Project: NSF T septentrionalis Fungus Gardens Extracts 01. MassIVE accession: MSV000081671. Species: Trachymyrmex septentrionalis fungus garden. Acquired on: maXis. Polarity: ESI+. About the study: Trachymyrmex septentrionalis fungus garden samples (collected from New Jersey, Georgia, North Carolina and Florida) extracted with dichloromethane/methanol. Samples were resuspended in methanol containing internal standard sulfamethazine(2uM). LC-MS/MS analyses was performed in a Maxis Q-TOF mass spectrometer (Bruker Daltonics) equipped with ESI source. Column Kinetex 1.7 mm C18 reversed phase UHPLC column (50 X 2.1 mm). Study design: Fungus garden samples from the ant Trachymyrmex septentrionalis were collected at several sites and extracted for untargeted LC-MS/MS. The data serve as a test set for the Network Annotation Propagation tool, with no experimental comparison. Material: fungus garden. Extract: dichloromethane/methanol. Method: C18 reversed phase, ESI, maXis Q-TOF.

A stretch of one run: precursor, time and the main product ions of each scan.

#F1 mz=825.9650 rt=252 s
222.0419 [5]
315.1539 [5]
318.0524 [6]
320.0431 [7]
329.2135 [5]
367.1721 [5]
471.0012 [6]
476.0257 [6]
478.1209 [5]
513.1410 [5]
515.3322 [5]
555.1418 [6]
558.8556 [6]
579.3020 [6]
581.9257 [9]
596.6240 [8]
689.1832 [7]
744.0480 [7]
762.1972 [6]
822.0162 [6]
823.0140 [12]
825.9715 [100]

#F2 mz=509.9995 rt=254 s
189.1353 [37]
209.9914 [31]
217.1236 [37]
218.9914 [37]
266.8470 [38]
303.9749 [30]
307.8901 [31]
341.2444 [32]
374.2105 [33]
376.9788 [35]
385.4704 [32]
386.4747 [74]
395.4854 [63]
400.1320 [58]
416.8710 [31]
432.4774 [36]
433.1891 [38]
433.4836 [56]
442.4894 [100]
452.0002 [37]
453.4821 [37]
453.9431 [39]

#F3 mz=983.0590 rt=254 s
195.0702 [12]
201.1000 [10]
225.1078 [9]
315.1958 [11]
320.1631 [11]
422.0321 [11]
432.0981 [16]
511.2049 [11]
572.0239 [10]
583.0447 [10]
622.2267 [10]
743.2328 [9]
757.1050 [10]
787.7814 [10]
797.3850 [14]
829.0266 [9]
856.1803 [10]
876.6488 [11]
882.0146 [10]
922.0092 [100]
923.0103 [30]
981.2023 [10]

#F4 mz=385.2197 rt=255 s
191.0321 [68]
199.0605 [86]
207.0618 [28]
211.0980 [44]
225.1627 [97]
234.0611 [64]
253.1472 [100]
268.0686 [66]
291.0237 [30]
292.9540 [50]
305.0784 [76]
314.2021 [31]
319.9444 [35]
349.0068 [67]
357.2266 [76]
359.2455 [77]
365.0344 [56]
375.1901 [37]
383.1864 [63]

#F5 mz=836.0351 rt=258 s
193.0806 [16]
193.1212 [15]
417.1823 [15]
448.9526 [15]
454.2345 [17]
455.2902 [17]
474.0367 [20]
492.1193 [20]
522.9130 [15]
531.9470 [18]
573.2300 [17]
588.1550 [15]
590.8159 [15]
596.2634 [15]
599.0642 [16]
614.8469 [15]
621.1960 [18]
624.3521 [23]
659.1052 [15]
666.7028 [16]
807.9929 [100]
836.0395 [67]

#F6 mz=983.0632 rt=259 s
250.1631 [14]
301.1809 [17]
409.0259 [18]
428.9921 [15]
471.0383 [14]
478.2467 [16]
505.1635 [14]
508.2330 [15]
583.1609 [14]
584.9395 [22]
594.8047 [14]
604.9941 [18]
630.0314 [18]
666.0395 [13]
669.8585 [21]
767.6569 [14]
824.6812 [13]
833.0708 [17]
922.0095 [100]
922.9919 [35]
923.0403 [21]
943.9675 [23]

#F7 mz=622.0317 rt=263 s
174.1369 [11]
205.0315 [14]
243.0680 [10]
291.9545 [12]
300.1222 [9]
332.0624 [13]
337.1109 [9]
403.1520 [9]
414.7856 [11]
415.2790 [13]
415.9281 [13]
415.9572 [9]
417.0258 [9]
419.1057 [12]
423.2090 [9]
477.9911 [11]
540.0045 [10]
541.1694 [10]
552.7183 [11]
587.0223 [10]
619.4290 [9]
622.0261 [100]

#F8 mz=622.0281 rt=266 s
209.1366 [12]
291.9375 [10]
321.9994 [11]
343.0279 [15]
380.0406 [12]
398.9510 [11]
424.1885 [11]
462.8638 [11]
466.7223 [10]
477.9963 [15]
479.1712 [17]
500.5185 [11]
507.5583 [13]
518.2282 [12]
540.2728 [11]
541.0116 [12]
551.2446 [12]
561.2493 [15]
573.2567 [12]
587.2521 [12]
604.2678 [11]
622.0304 [100]

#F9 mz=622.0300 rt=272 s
191.9581 [10]
245.1170 [13]
255.0483 [11]
268.8636 [12]
293.2165 [16]
317.0857 [15]
321.1281 [13]
324.1901 [14]
337.0871 [15]
340.1407 [19]
365.1877 [12]
389.0991 [10]
415.9793 [12]
416.2451 [15]
433.1077 [12]
478.6640 [14]
478.9824 [15]
485.1003 [12]
540.0020 [18]
558.0226 [21]
588.2609 [11]
622.0238 [100]

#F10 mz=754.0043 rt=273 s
194.0580 [32]
204.0580 [15]
283.1911 [18]
323.1168 [14]
359.2336 [15]
364.7648 [14]
433.1665 [13]
435.1472 [14]
466.0041 [19]
532.6199 [19]
533.0912 [14]
540.8227 [12]
606.8101 [15]
608.1990 [15]
620.4445 [13]
622.5038 [14]
640.2222 [15]
644.1257 [16]
668.1255 [17]
711.9580 [100]
712.9624 [67]
713.9589 [47]

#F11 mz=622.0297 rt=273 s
216.0379 [10]
219.0180 [12]
241.1201 [14]
261.1156 [12]
290.8728 [9]
317.0664 [14]
371.1780 [12]
404.1079 [9]
414.9739 [13]
433.1557 [11]
436.2025 [12]
467.1662 [11]
477.9896 [14]
483.2679 [10]
492.9487 [9]
494.1320 [9]
495.0276 [14]
526.1582 [13]
540.0077 [11]
540.0507 [10]
558.0206 [14]
622.0268 [100]

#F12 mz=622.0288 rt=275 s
298.8668 [9]
316.9917 [9]
318.0609 [9]
325.3303 [11]
331.2172 [9]
337.2007 [8]
368.3054 [7]
385.1226 [8]
388.2117 [8]
419.3166 [10]
431.0161 [10]
446.1971 [10]
459.9589 [7]
469.2988 [8]
469.7426 [10]
494.0053 [10]
540.0054 [18]
557.9982 [14]
572.0336 [8]
584.1878 [11]
613.1484 [8]
622.0261 [100]

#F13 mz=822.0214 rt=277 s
359.3131 [42]
373.1648 [31]
455.3026 [54]
560.9294 [35]
564.8533 [30]
567.0834 [32]
583.0967 [32]
585.6142 [42]
591.2493 [32]
614.1147 [53]
622.7932 [59]
642.6638 [43]
643.9436 [33]
653.1055 [33]
667.3256 [30]
683.0236 [49]
693.9373 [35]
706.3459 [37]
706.5913 [39]
744.1586 [35]
756.0281 [55]
822.0124 [100]

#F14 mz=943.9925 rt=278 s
143.9331 [7]
278.1378 [7]
324.9780 [9]
365.1930 [9]
386.4703 [9]
433.4734 [10]
449.1964 [7]
456.1199 [8]
481.3000 [9]
489.4793 [9]
498.9812 [7]
499.4867 [13]
501.0038 [7]
556.7586 [9]
569.1730 [12]
570.5667 [8]
664.6297 [7]
674.2430 [9]
682.6210 [10]
756.1879 [7]
852.1755 [7]
943.9998 [100]

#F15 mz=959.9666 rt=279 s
275.1253 [14]
323.1208 [15]
350.0590 [14]
356.1953 [14]
406.0638 [17]
462.1231 [14]
473.1201 [18]
479.6841 [18]
501.3210 [18]
515.9921 [18]
529.3422 [16]
611.9045 [19]
616.6011 [17]
642.9374 [16]
715.2602 [18]
716.5877 [18]
728.2301 [15]
765.6726 [17]
881.1798 [16]
899.4837 [16]
931.0138 [15]
958.0018 [100]

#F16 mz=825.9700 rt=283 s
247.1252 [5]
309.0468 [8]
370.8567 [6]
391.1078 [10]
457.3315 [6]
460.7970 [5]
462.1776 [7]
485.9887 [5]
492.7281 [7]
499.4901 [8]
503.0406 [6]
508.1548 [5]
556.9958 [5]
646.1447 [6]
651.8807 [7]
691.3163 [7]
752.0993 [7]
789.2451 [5]
793.1158 [6]
822.0171 [13]
823.0413 [7]
825.9650 [100]

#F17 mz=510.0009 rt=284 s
189.0923 [43]
203.0680 [42]
209.1184 [80]
247.0954 [48]
271.1653 [44]
293.0026 [42]
321.9654 [44]
330.9068 [48]
341.2170 [54]
367.1586 [39]
395.4785 [100]
410.3158 [52]
411.2802 [86]
424.4686 [100]
432.4667 [56]
433.4835 [74]
451.4870 [40]
452.8671 [42]
453.3073 [48]
463.1594 [44]
479.1387 [47]
495.0381 [47]

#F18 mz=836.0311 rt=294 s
313.2733 [24]
379.1027 [13]
436.0471 [12]
442.0416 [14]
456.9946 [10]
500.3121 [13]
518.0386 [18]
537.4960 [12]
558.0602 [12]
575.4986 [10]
631.3202 [10]
632.9281 [10]
672.0356 [10]
673.0384 [13]
759.0353 [10]
769.5974 [11]
777.1741 [11]
793.2200 [11]
795.1859 [12]
808.0039 [100]
808.9919 [19]
836.0313 [54]

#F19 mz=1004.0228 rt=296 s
170.0340 [33]
352.1136 [19]
373.1935 [21]
399.2573 [17]
427.7001 [18]
439.9084 [17]
444.9935 [17]
512.3479 [17]
544.0253 [24]
576.2883 [16]
635.4328 [31]
663.4079 [21]
680.7585 [20]
713.9216 [16]
717.3749 [17]
723.0461 [17]
922.0199 [34]
943.9848 [100]
945.0015 [43]
946.4461 [17]
972.8602 [19]
988.5226 [22]

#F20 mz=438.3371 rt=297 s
185.0505 [4]
185.1310 [5]
217.0287 [4]
230.0404 [3]
248.9979 [5]
264.8938 [6]
269.1085 [3]
273.1034 [3]
274.9123 [5]
278.9673 [5]
280.9942 [6]
295.0464 [4]
303.1608 [4]
304.9940 [4]
324.9951 [4]
333.1657 [4]
336.8701 [6]
358.2088 [4]
369.0357 [3]
409.7166 [5]
436.1488 [4]
438.3359 [100]

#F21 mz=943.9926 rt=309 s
195.0815 [15]
281.2047 [16]
315.1021 [19]
315.9810 [13]
333.2069 [13]
367.0840 [11]
395.4850 [15]
439.3587 [11]
480.4911 [12]
496.1751 [15]
506.9824 [19]
550.7255 [16]
601.8423 [11]
683.6851 [11]
702.1335 [14]
712.2416 [14]
725.9686 [13]
729.6711 [15]
849.1801 [11]
882.8589 [11]
922.0139 [18]
943.9995 [100]

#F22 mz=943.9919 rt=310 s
365.0067 [10]
397.1259 [9]
412.1233 [10]
463.1894 [8]
507.1024 [8]
518.7302 [10]
545.9608 [7]
547.3157 [10]
561.5909 [8]
585.1689 [7]
596.9870 [9]
627.9894 [9]
644.1837 [10]
644.9912 [7]
723.3486 [8]
740.2546 [12]
765.0502 [7]
770.8320 [8]
812.0869 [7]
847.0607 [8]
902.0128 [10]
943.9860 [100]

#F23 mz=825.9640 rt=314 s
348.9322 [7]
446.0085 [8]
455.1857 [8]
517.2560 [9]
534.0533 [14]
544.0682 [8]
564.6092 [9]
583.3002 [7]
647.6335 [7]
674.4938 [8]
678.0798 [8]
679.0357 [8]
683.8533 [8]
693.2568 [8]
701.2191 [7]
702.6606 [11]
722.0620 [8]
723.0076 [10]
726.0597 [9]
744.7399 [7]
822.0059 [15]
825.9693 [100]

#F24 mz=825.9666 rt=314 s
184.0686 [8]
246.0491 [7]
251.1039 [7]
353.9605 [7]
370.1439 [10]
373.9931 [7]
374.9438 [9]
507.1945 [10]
515.1996 [7]
557.0154 [8]
560.0359 [9]
561.0177 [9]
567.1796 [9]
582.4626 [7]
642.1979 [7]
673.9675 [7]
679.1359 [7]
704.0346 [7]
777.1240 [9]
822.0153 [18]
823.0579 [7]
825.9609 [100]

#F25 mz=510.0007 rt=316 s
231.2128 [63]
265.0603 [90]
320.9847 [66]
330.1439 [67]
330.9505 [84]
330.9753 [86]
341.1591 [100]
345.1681 [63]
345.2701 [63]
368.9600 [65]
386.9739 [88]
395.2797 [67]
395.4387 [90]
407.2602 [66]
424.4693 [78]
433.1368 [87]
451.5167 [66]
453.9472 [83]
455.9496 [65]
465.2812 [99]
475.0083 [66]
507.3071 [74]

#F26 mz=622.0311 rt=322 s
275.1962 [9]
284.0916 [10]
289.1228 [12]
314.9600 [12]
337.0078 [9]
337.1026 [13]
364.9745 [9]
388.1098 [8]
393.9723 [10]
400.0222 [10]
408.9926 [9]
456.3928 [20]
457.9855 [10]
465.1553 [18]
468.2349 [10]
482.1415 [8]
505.2758 [13]
535.1909 [11]
535.9252 [11]
570.7934 [11]
577.2659 [11]
622.0288 [100]

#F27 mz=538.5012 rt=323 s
187.0968 [16]
229.1259 [16]
232.0594 [15]
260.9330 [17]
271.1343 [19]
279.0623 [15]
339.1677 [21]
379.2996 [19]
388.4486 [17]
391.0138 [15]
416.4385 [17]
420.2445 [18]
422.1886 [16]
441.1575 [18]
481.2058 [100]
481.8337 [21]
481.9780 [15]
482.2156 [15]
483.2130 [19]
507.2726 [16]
507.5035 [17]
516.4966 [23]

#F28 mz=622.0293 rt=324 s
191.1507 [13]
240.0910 [11]
249.0566 [10]
259.0554 [12]
262.1487 [10]
288.9524 [11]
289.9577 [17]
313.1771 [10]
337.1130 [12]
340.2590 [12]
381.0054 [9]
470.1941 [10]
470.2296 [9]
474.8123 [8]
477.9827 [19]
512.2231 [8]
540.0153 [21]
541.1453 [11]
561.0695 [8]
571.2510 [11]
593.7025 [11]
622.0356 [100]

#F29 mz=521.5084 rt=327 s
197.1377 [32]
264.9294 [37]
273.0048 [38]
306.8569 [36]
353.1349 [45]
363.0139 [49]
377.4658 [36]
395.4810 [98]
397.4747 [39]
421.1543 [39]
424.4710 [100]
442.5016 [35]
442.9781 [40]
445.2938 [35]
451.5188 [53]
465.2252 [36]
481.9019 [36]
503.1110 [40]
505.6655 [48]
506.2656 [40]
507.4922 [38]
519.2988 [69]

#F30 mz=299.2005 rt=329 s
165.9790 [10]
169.0936 [7]
169.1161 [7]
171.1228 [9]
185.1400 [15]
197.1294 [55]
206.9898 [12]
215.2018 [11]
223.1523 [11]
233.0584 [10]
246.8535 [9]
253.1999 [25]
255.1709 [9]
256.1439 [13]
263.9504 [12]
281.0106 [7]
282.1838 [9]
284.1764 [41]
285.1793 [22]
296.2306 [9]
299.1961 [100]

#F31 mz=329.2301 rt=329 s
173.1321 [12]
244.1549 [8]
245.1460 [9]
283.9402 [9]
295.8539 [4]
299.2072 [11]
311.1826 [13]
312.2253 [5]
313.2055 [8]
329.2297 [100]

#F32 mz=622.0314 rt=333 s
164.9128 [9]
206.9643 [14]
385.9131 [9]
401.0011 [9]
407.2543 [9]
412.4906 [12]
414.7537 [8]
425.1708 [14]
425.3449 [8]
452.0671 [9]
456.2704 [12]
457.0237 [13]
460.3175 [9]
475.2677 [10]
475.9850 [10]
541.2358 [12]
560.2870 [9]
569.3018 [10]
586.2840 [11]
589.2477 [15]
620.2338 [11]
622.0320 [100]

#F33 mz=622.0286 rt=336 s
180.1065 [13]
185.1911 [11]
192.1144 [14]
196.8929 [10]
206.1618 [15]
253.0064 [10]
310.2386 [19]
352.9525 [12]
358.8934 [11]
378.8801 [12]
428.0800 [10]
430.2749 [12]
437.2035 [11]
467.3120 [14]
470.2952 [11]
474.7878 [14]
480.1271 [14]
532.6525 [16]
540.0021 [20]
549.3019 [12]
561.2631 [11]
622.0312 [100]

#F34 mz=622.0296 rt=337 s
185.1335 [25]
207.0648 [7]
245.1545 [7]
305.1714 [8]
323.0563 [11]
325.1678 [11]
342.1555 [8]
407.0099 [7]
433.2104 [8]
467.3030 [9]
471.7865 [10]
477.1722 [8]
499.5287 [7]
509.3551 [7]
539.9990 [9]
549.2999 [8]
550.3756 [7]
554.4496 [10]
613.7726 [11]
620.3000 [7]
620.4013 [8]
622.0273 [100]

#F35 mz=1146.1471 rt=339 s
225.1471 [27]
226.1502 [11]
261.1039 [5]
297.1877 [6]
389.1334 [9]
458.6530 [6]
546.9286 [6]
559.9431 [6]
564.9921 [6]
585.0218 [6]
593.2714 [5]
609.2699 [9]
627.8506 [6]
665.3380 [6]
707.3091 [8]
880.7298 [8]
909.8242 [6]
920.9870 [6]
939.9843 [7]
943.9915 [100]
944.9994 [15]
1009.3447 [6]

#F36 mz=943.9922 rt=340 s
213.0187 [7]
305.1768 [7]
342.9474 [6]
430.2699 [8]
444.8039 [12]
480.9851 [6]
498.4884 [10]
517.1466 [5]
545.3257 [6]
625.0731 [6]
658.9839 [6]
665.6306 [6]
668.3369 [8]
678.0386 [6]
683.6287 [8]
684.9945 [7]
693.3805 [8]
694.1494 [5]
738.6462 [6]
770.4380 [6]
914.1377 [6]
943.9921 [100]

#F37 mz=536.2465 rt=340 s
181.0961 [11]
184.0766 [12]
185.1247 [11]
187.1431 [11]
214.1598 [22]
215.1574 [14]
225.1528 [13]
232.1813 [16]
236.1414 [14]
257.0716 [15]
274.1933 [15]
356.1776 [13]
372.2003 [11]
389.0750 [13]
391.2466 [14]
412.0248 [14]
414.1614 [13]
416.2050 [100]
417.2018 [25]
476.2264 [100]
479.0214 [12]
536.2504 [55]

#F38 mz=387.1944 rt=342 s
175.0154 [100]
177.0153 [6]
179.1043 [6]
181.1199 [13]
210.0425 [7]
227.0489 [13]
231.0776 [21]
232.0744 [9]
248.9376 [6]
263.9057 [6]
269.1624 [6]
275.0700 [14]
276.0667 [11]
277.0803 [7]
278.9959 [6]
298.2060 [7]
317.2097 [7]
327.1879 [7]
331.1297 [78]
332.1326 [10]
334.3075 [6]
367.0173 [6]

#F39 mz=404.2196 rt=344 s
175.0151 [31]
176.0176 [5]
227.0487 [4]
231.0776 [16]
261.1186 [4]
275.0650 [31]
276.0696 [5]
277.0706 [5]
331.1306 [100]
332.1294 [12]
387.1849 [4]

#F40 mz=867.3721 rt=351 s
197.1310 [11]
231.0163 [16]
250.9217 [16]
309.8873 [12]
335.3698 [18]
360.0260 [13]
367.9351 [14]
430.1895 [12]
437.1912 [22]
453.1645 [100]
454.1635 [17]
455.1683 [13]
523.3005 [14]
554.7455 [14]
559.8731 [12]
647.3096 [16]
651.5594 [25]
667.3836 [12]
716.3281 [17]
753.0074 [12]
807.3467 [11]
848.5061 [12]

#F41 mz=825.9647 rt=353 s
256.9855 [11]
270.0770 [10]
270.1087 [8]
308.0941 [7]
335.2250 [7]
340.9263 [7]
391.1671 [7]
419.0484 [7]
437.1977 [12]
494.2285 [7]
546.2667 [7]
559.0170 [7]
607.0489 [9]
612.1414 [7]
622.4900 [7]
626.0513 [7]
649.3855 [7]
654.2844 [9]
736.9288 [7]
790.9246 [7]
793.3489 [7]
825.9647 [100]

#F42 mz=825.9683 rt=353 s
257.1377 [13]
287.0581 [9]
377.1201 [8]
393.2343 [9]
433.1722 [8]
486.7234 [9]
507.2292 [15]
531.0851 [9]
554.3519 [9]
605.0947 [9]
628.3225 [11]
633.0216 [11]
637.1282 [9]
653.2705 [11]
654.2871 [10]
668.2064 [8]
742.9811 [9]
789.9404 [8]
791.2136 [8]
816.3414 [12]
822.0071 [8]
825.9669 [100]

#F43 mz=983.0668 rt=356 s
221.1498 [13]
232.8997 [14]
350.0457 [14]
358.7837 [13]
405.8521 [12]
457.6847 [21]
468.3904 [11]
505.3084 [11]
563.0464 [14]
593.3048 [15]
649.6965 [12]
683.1996 [20]
767.3424 [13]
820.5791 [21]
836.6556 [12]
841.8983 [11]
873.1897 [15]
922.0093 [100]
923.0222 [49]
924.9851 [11]
947.4569 [14]
978.4316 [12]

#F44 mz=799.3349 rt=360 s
201.0069 [11]
306.1613 [14]
358.2045 [10]
447.2400 [10]
466.1593 [10]
483.2684 [12]
511.7386 [10]
538.5284 [10]
563.3042 [11]
563.5118 [9]
576.8599 [10]
604.2287 [12]
621.3093 [11]
629.0832 [11]
647.0891 [20]
679.2875 [9]
679.3249 [13]
681.2730 [10]
682.0507 [10]
739.3179 [52]
740.3241 [19]
799.3372 [100]

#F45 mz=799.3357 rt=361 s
242.9177 [12]
301.1737 [14]
331.2257 [17]
359.0530 [13]
443.9616 [12]
449.2257 [17]
497.2381 [13]
499.2181 [15]
540.2994 [27]
555.1703 [14]
556.2238 [14]
559.2460 [14]
559.2832 [15]
645.1899 [13]
650.0711 [12]
679.3027 [33]
697.9733 [12]
716.2394 [14]
739.3280 [35]
740.3248 [37]
740.4227 [12]
799.3370 [100]

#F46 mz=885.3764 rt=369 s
165.0187 [13]
259.0399 [11]
308.1698 [11]
428.9648 [13]
442.3124 [13]
447.1719 [13]
508.1963 [16]
548.8198 [16]
559.2578 [12]
563.5081 [17]
612.9316 [12]
614.0946 [15]
636.7623 [12]
652.8633 [12]
740.6215 [13]
756.8052 [16]
781.9615 [12]
825.3567 [28]
826.3588 [16]
827.4146 [12]
882.4906 [13]
885.3737 [100]

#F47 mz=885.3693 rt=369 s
311.1134 [11]
323.2032 [10]
365.1491 [14]
383.6710 [11]
384.0533 [17]
386.1654 [12]
443.2361 [12]
456.9685 [14]
518.9506 [11]
563.5031 [18]
570.8677 [11]
591.8879 [17]
617.1426 [11]
765.3256 [17]
799.2136 [17]
806.8010 [16]
819.4218 [17]
825.3530 [61]
826.3586 [32]
849.4299 [13]
870.3065 [15]
885.3815 [100]

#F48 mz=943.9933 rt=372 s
205.1884 [15]
356.2309 [12]
362.1960 [19]
480.9960 [18]
502.1445 [15]
522.2574 [15]
549.0298 [12]
557.1777 [13]
599.1653 [12]
612.9808 [12]
614.9916 [14]
635.2503 [13]
637.0957 [13]
648.9464 [12]
667.1473 [13]
669.1902 [12]
682.6309 [15]
688.6263 [12]
728.7305 [15]
786.1074 [14]
825.1534 [12]
943.9930 [100]

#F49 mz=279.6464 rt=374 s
196.9203 [20]
202.8505 [24]
205.0168 [24]
217.1575 [25]
236.9819 [41]
238.9840 [15]
239.0931 [35]
240.1012 [100]
240.2716 [34]
241.0987 [40]
246.9826 [26]
254.8357 [20]
256.8790 [26]
257.1004 [26]
273.1301 [22]
277.2162 [27]

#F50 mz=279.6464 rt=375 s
182.0275 [47]
184.0669 [49]
191.0938 [45]
194.9925 [46]
196.0582 [60]
204.0911 [32]
210.9169 [92]
227.9590 [42]
240.0318 [22]
240.1008 [71]
250.1101 [100]
257.0283 [49]
262.7690 [48]
276.1360 [45]

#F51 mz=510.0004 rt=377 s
184.0696 [100]
185.0757 [30]
191.1008 [10]
217.1974 [14]
237.0854 [11]
286.8271 [11]
338.2777 [13]
347.2502 [12]
368.9818 [17]
375.0960 [12]
395.4805 [42]
414.4621 [13]
419.0223 [13]
424.4753 [19]
431.2548 [11]
433.4760 [11]
437.3081 [11]
472.0325 [10]
473.2024 [11]
481.2908 [11]
491.2602 [11]
508.3139 [27]

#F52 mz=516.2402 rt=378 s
184.0412 [5]
184.0731 [100]
184.2138 [4]
210.9638 [4]
238.9536 [5]
258.1063 [7]
322.8755 [4]
337.2817 [6]
455.1874 [8]
473.1965 [11]
502.3271 [13]

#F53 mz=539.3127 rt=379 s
337.2718 [11]
473.1884 [7]
483.2467 [100]
484.2489 [11]
502.3273 [8]
503.3322 [5]
509.7790 [5]

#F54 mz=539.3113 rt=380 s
337.2707 [11]
473.1982 [6]
483.2486 [100]
484.2525 [16]
502.3240 [4]
509.7806 [11]

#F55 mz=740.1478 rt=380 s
183.1121 [71]
187.1062 [34]
214.1204 [48]
215.0227 [30]
255.0466 [34]
280.1534 [100]
305.1780 [45]
318.1418 [48]
329.9934 [33]
354.3153 [45]
403.1738 [40]
466.1758 [38]
473.2107 [34]
563.2482 [31]
595.2403 [36]
603.5353 [30]
609.9178 [51]
628.2272 [37]
656.2480 [32]
714.2197 [33]
723.3491 [33]
738.3043 [35]

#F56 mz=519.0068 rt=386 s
184.0722 [100]
231.2063 [12]
249.1840 [14]
299.0544 [13]
313.2752 [13]
337.2705 [19]
344.1647 [13]
368.9760 [20]
377.4635 [15]
386.4745 [22]
395.4780 [24]
403.0387 [13]
414.4751 [11]
433.4801 [27]
442.9806 [13]
445.2503 [14]
451.5014 [16]
485.2463 [12]
500.2339 [13]
502.3366 [28]
503.3340 [21]
516.2897 [15]

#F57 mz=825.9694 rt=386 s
199.0671 [15]
281.0569 [13]
367.2278 [15]
369.1339 [11]
409.1632 [15]
409.2006 [11]
451.1868 [14]
464.2556 [12]
469.1888 [11]
483.2511 [10]
491.3519 [10]
520.2284 [10]
521.6122 [13]
557.0692 [15]
725.0978 [10]
749.2693 [11]
764.2819 [10]
764.3636 [12]
775.0031 [10]
822.0146 [21]
824.4413 [12]
825.9714 [100]

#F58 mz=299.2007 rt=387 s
179.0769 [7]
183.1122 [7]
194.1049 [7]
195.1860 [7]
197.1615 [9]
198.1344 [9]
199.1335 [6]
199.9678 [9]
206.9027 [6]
210.1331 [9]
212.1547 [10]
238.1721 [7]
239.1700 [9]
256.2549 [6]
257.1407 [6]
261.0971 [8]
269.1564 [9]
282.2411 [8]
282.2892 [12]
284.1747 [13]
285.1859 [7]
299.2041 [100]

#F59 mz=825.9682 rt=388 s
194.1091 [8]
278.9417 [9]
319.2211 [11]
331.1660 [10]
338.2782 [9]
353.1973 [8]
391.1844 [20]
403.9780 [9]
426.8676 [7]
483.1535 [8]
495.0052 [10]
505.0741 [13]
524.2943 [10]
605.7783 [11]
647.2758 [8]
724.0602 [11]
753.6608 [11]
762.4465 [10]
786.3755 [9]
822.0044 [12]
822.0791 [10]
825.9642 [100]

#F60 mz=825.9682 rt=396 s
198.9741 [16]
298.9985 [18]
301.2187 [16]
404.0129 [15]
409.1546 [11]
500.5331 [14]
526.8030 [12]
532.9859 [11]
544.3265 [12]
553.0372 [14]
557.1863 [13]
566.5577 [11]
591.1855 [20]
612.0652 [15]
673.0542 [14]
678.0853 [11]
688.8708 [13]
689.2183 [15]
705.0010 [12]
711.3076 [15]
822.0081 [26]
825.9635 [100]

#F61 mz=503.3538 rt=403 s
187.1534 [4]
206.9414 [5]
209.0826 [4]
219.1343 [4]
250.8110 [4]
250.8792 [4]
273.1356 [4]
284.1626 [4]
304.9969 [3]
313.1150 [4]
332.9828 [4]
333.1581 [4]
342.1210 [5]
390.2386 [4]
394.0995 [4]
395.2049 [4]
398.6603 [3]
399.3472 [4]
400.0097 [5]
410.3211 [4]
468.9415 [4]
503.3529 [100]

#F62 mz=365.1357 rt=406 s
199.9591 [3]
217.1192 [9]
221.1162 [4]
243.0960 [16]
251.0489 [5]
284.2979 [6]
291.1245 [6]
322.0759 [6]
331.2116 [8]
331.3093 [3]
349.2746 [5]
365.1371 [100]

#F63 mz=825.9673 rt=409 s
339.2959 [9]
365.1351 [17]
365.2689 [9]
366.1402 [9]
377.1045 [10]
521.0219 [9]
530.2310 [8]
546.5193 [9]
586.1270 [11]
641.3021 [9]
669.1912 [9]
679.2309 [10]
708.4104 [11]
717.9542 [9]
763.1097 [11]
767.4796 [9]
812.4686 [10]
822.0061 [28]
823.2985 [9]
824.0856 [8]
824.4000 [11]
825.9707 [100]
